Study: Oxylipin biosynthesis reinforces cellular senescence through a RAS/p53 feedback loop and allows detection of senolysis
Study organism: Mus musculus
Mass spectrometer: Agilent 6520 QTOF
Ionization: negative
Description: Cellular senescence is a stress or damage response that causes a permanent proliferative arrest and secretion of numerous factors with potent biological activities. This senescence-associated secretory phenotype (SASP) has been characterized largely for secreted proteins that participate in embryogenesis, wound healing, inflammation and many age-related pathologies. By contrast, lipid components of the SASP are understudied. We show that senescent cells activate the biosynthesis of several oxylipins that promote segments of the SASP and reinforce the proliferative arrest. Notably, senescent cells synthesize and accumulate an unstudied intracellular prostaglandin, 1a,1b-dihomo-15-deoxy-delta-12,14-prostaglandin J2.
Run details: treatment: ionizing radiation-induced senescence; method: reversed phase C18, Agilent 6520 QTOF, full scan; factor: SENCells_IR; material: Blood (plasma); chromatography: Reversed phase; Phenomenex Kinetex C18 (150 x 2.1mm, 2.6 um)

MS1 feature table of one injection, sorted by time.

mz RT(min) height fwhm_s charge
618.285 32.32 1.1e3 18 -
691.590 32.32 1.1e3 21 -
581.434 32.32 9.8e2 9 -
89.027 32.34 1.3e3 9 -
801.599 32.34 8.9e2 13 -
139.109 32.36 1.9e3 46 -
143.102 32.36 1.1e3 6 -
732.549 32.36 1.0e3 18 -
774.023 32.36 9.7e2 48 -
996.078 32.36 9.6e2 71 -
506.488 32.36 9.0e2 33 -
715.053 32.36 7.7e2 24 -
163.113 32.36 7.6e2 12 -
381.370 32.37 2.0e3 9 -
293.176 32.37 1.7e3 48 -
779.581 32.37 1.6e3 27 -
812.541 32.37 1.3e3 20 -
866.595 32.37 1.2e3 10 -
655.439 32.37 1.2e3 7 -
579.512 32.37 1.1e3 29 -
863.752 32.37 8.7e2 8 -
753.556 32.39 1.4e3 34 -
562.513 32.39 1.2e3 16 -
906.636 32.39 8.2e2 15 -
174.967 32.41 2.0e3 44 -
749.548 32.41 1.1e3 9 -
675.615 32.41 1.1e3 13 -
1122.007 32.41 1.1e3 10 -
167.139 32.41 8.3e2 29 -
906.646 32.41 7.6e2 21 -
791.568 32.42 1.6e3 12 -
636.446 32.42 1.1e3 12 -
1036.993 32.42 1.1e3 9 -
844.552 32.42 1.1e3 12 -
770.864 32.42 9.9e2 75 -
770.546 32.42 8.0e2 10 -
639.506 32.42 7.9e2 18 -
609.484 32.42 7.9e2 19 -
748.619 32.44 1.4e3 15 -
133.055 32.44 1.2e3 15 -
875.145 32.44 1.0e3 69 -
593.503 32.44 8.9e2 12 -
937.110 32.44 8.5e2 139 -
734.514 32.44 8.4e2 7 -
279.092 32.44 7.8e2 9 -
758.586 32.44 7.6e2 9 -
171.089 32.46 1.8e3 7 -
280.263 32.46 1.3e3 33 -
663.584 32.46 9.2e2 18 -
1056.962 32.46 9.0e2 18 -
726.543 32.47 2.2e3 85 -
879.509 32.47 2.2e3 15 -
390.310 32.47 1.7e3 30 -
833.536 32.47 1.5e3 14 -
869.612 32.47 1.4e3 16 -
844.564 32.47 1.4e3 33 -
187.100 32.47 9.0e2 7 -
737.548 32.49 1.7e3 6 -
157.086 32.51 2.1e3 66 -
644.575 32.51 1.7e3 291 -
81.036 32.51 1.3e3 41 -
93.028 32.51 1.2e3 24 -
703.562 32.51 9.9e2 10 -
791.696 32.51 8.7e2 7 -
676.501 32.51 7.9e2 12 -
808.398 32.52 2.1e3 76 -
487.398 32.52 1.5e3 55 -
737.532 32.52 1.3e3 5 -
271.136 32.52 1.2e3 10 -
768.864 32.52 1.2e3 215 -
187.061 32.52 9.0e2 7 -
877.738 32.52 8.6e2 21 -
539.513 32.54 1.2e3 16 -
135.080 32.54 7.7e2 24 -
145.051 32.56 2.2e3 30 -
133.052 32.56 1.7e3 51 -
190.944 32.56 1.4e3 38 -
179.108 32.56 1.2e3 19 -
382.371 32.56 7.7e2 7 -
811.521 32.58 1.8e3 12 -
425.332 32.58 1.5e3 11 -
457.385 32.58 1.5e3 21 -
855.566 32.58 1.2e3 9 -
369.209 32.58 1.0e3 9 -
868.609 32.59 2.3e3 60 -
789.540 32.59 2.1e3 12 -
125.095 32.59 1.8e3 20 -
118.059 32.59 1.0e3 65 -
633.590 32.59 9.7e2 13 -
793.688 32.59 8.5e2 10 -
185.113 32.59 8.3e2 6 -
770.562 32.59 8.3e2 18 -
936.110 32.59 7.7e2 23 -
757.576 32.61 1.7e3 10 -
492.328 32.61 1.3e3 24 -
451.438 32.61 1.3e3 6 -
143.105 32.61 1.2e3 18 -
101.021 32.61 1.1e3 22 -
167.102 32.61 1.1e3 14 -
556.003 32.61 8.7e2 23 -
193.154 32.61 8.3e2 9 -
755.549 32.63 2.1e3 10 -
853.602 32.63 1.9e3 8 -
908.543 32.63 1.7e3 21 -
748.627 32.63 1.6e3 13 -
869.594 32.63 1.3e3 9 -
619.289 32.63 1.3e3 12 -
373.196 32.63 1.2e3 10 -
770.527 32.63 9.6e2 12 -
341.965 32.63 9.2e2 12 -
695.587 32.63 8.8e2 5 -
325.237 32.64 2.0e3 18 -
297.242 32.64 1.6e3 35 -
645.573 32.64 8.7e2 15 -
775.692 32.64 8.4e2 9 -
996.078 32.64 7.9e2 31 -
368.361 32.66 2.3e3 81 -
195.137 32.66 1.8e3 10 -
171.100 32.66 1.5e3 6 -
381.357 32.66 1.5e3 7 -
137.095 32.66 1.3e3 25 -
741.540 32.66 1.3e3 37 -
562.518 32.66 1.2e3 28 -
591.517 32.66 8.6e2 7 -
165.126 32.66 8.5e2 9 -
757.563 32.68 2.0e3 18 -
795.576 32.68 1.2e3 29 -
854.592 32.68 1.1e3 18 -
848.679 32.68 8.9e2 10 -
241.210 32.68 7.7e2 6 -
366.345 32.69 2.1e3 54 -
157.050 32.69 1.2e3 19 -
121.065 32.69 1.0e3 9 -
187.061 32.69 8.5e2 6 -
549.525 32.71 2.1e3 57 -
221.153 32.71 1.7e3 13 -
720.508 32.71 7.6e2 7 -
879.516 32.73 2.2e3 12 -
869.607 32.73 1.7e3 4 -
498.915 32.73 1.7e3 17 -
403.314 32.73 1.4e3 12 -
709.496 32.73 1.3e3 10 -
695.412 32.73 1.2e3 23 -
240.061 32.73 1.1e3 12 -
1021.774 32.73 7.6e2 10 -
847.676 32.74 2.0e3 20 -
225.027 32.74 9.1e2 15 -
818.571 32.74 8.9e2 28 -
227.197 32.74 8.3e2 9 -
892.599 32.74 7.5e2 9 -
393.369 32.76 1.9e3 75 -
563.518 32.76 1.4e3 21 -
753.547 32.76 1.1e3 16 -
125.025 32.76 7.9e2 11 -
679.594 32.76 7.9e2 10 -
341.216 32.78 1.4e3 12 -
273.140 32.78 1.1e3 21 -
656.885 32.78 1.0e3 12 -
848.537 32.78 9.3e2 17 -
363.941 32.78 8.7e2 8 -
241.141 32.79 1.5e3 6 -
171.102 32.79 1.4e3 7 -
239.163 32.79 8.1e2 9 -
340.329 32.81 2.0e3 60 -
159.072 32.81 1.4e3 17 -
153.056 32.81 1.1e3 6 -
852.598 32.83 2.1e3 16 -
840.573 32.83 1.5e3 13 -
704.590 32.83 1.5e3 17 -
574.477 32.83 1.0e3 27 -
931.584 32.83 9.4e2 17 -
511.400 32.83 7.6e2 9 -
431.342 32.84 2.1e3 9 -
143.069 32.84 1.6e3 24 -
838.567 32.84 1.2e3 15 -
786.523 32.84 1.1e3 15 -
227.158 32.84 9.6e2 12 -
816.560 32.84 9.4e2 6 -
465.428 32.84 9.2e2 16 -
778.561 32.86 1.7e3 24 -
137.061 32.86 1.4e3 26 -
693.599 32.86 1.1e3 8 -
715.549 32.86 1.1e3 7 -
713.057 32.86 9.7e2 21 -
177.041 32.86 7.5e2 20 -
229.172 32.88 1.8e3 12 -
418.324 32.88 1.4e3 58 -
717.535 32.88 1.4e3 23 -
390.311 32.88 1.4e3 27 -
908.548 32.88 1.3e3 15 -
802.594 32.90 9.9e2 17 -
353.334 32.90 9.8e2 18 -
121.064 32.90 8.9e2 17 -
131.070 32.91 1.6e3 60 -
111.079 32.91 1.4e3 51 -
135.080 32.91 9.2e2 12 -
114.064 32.91 8.8e2 27 -
777.567 32.93 1.7e3 4 -
725.521 32.93 1.4e3 36 -
765.546 32.93 1.1e3 6 -
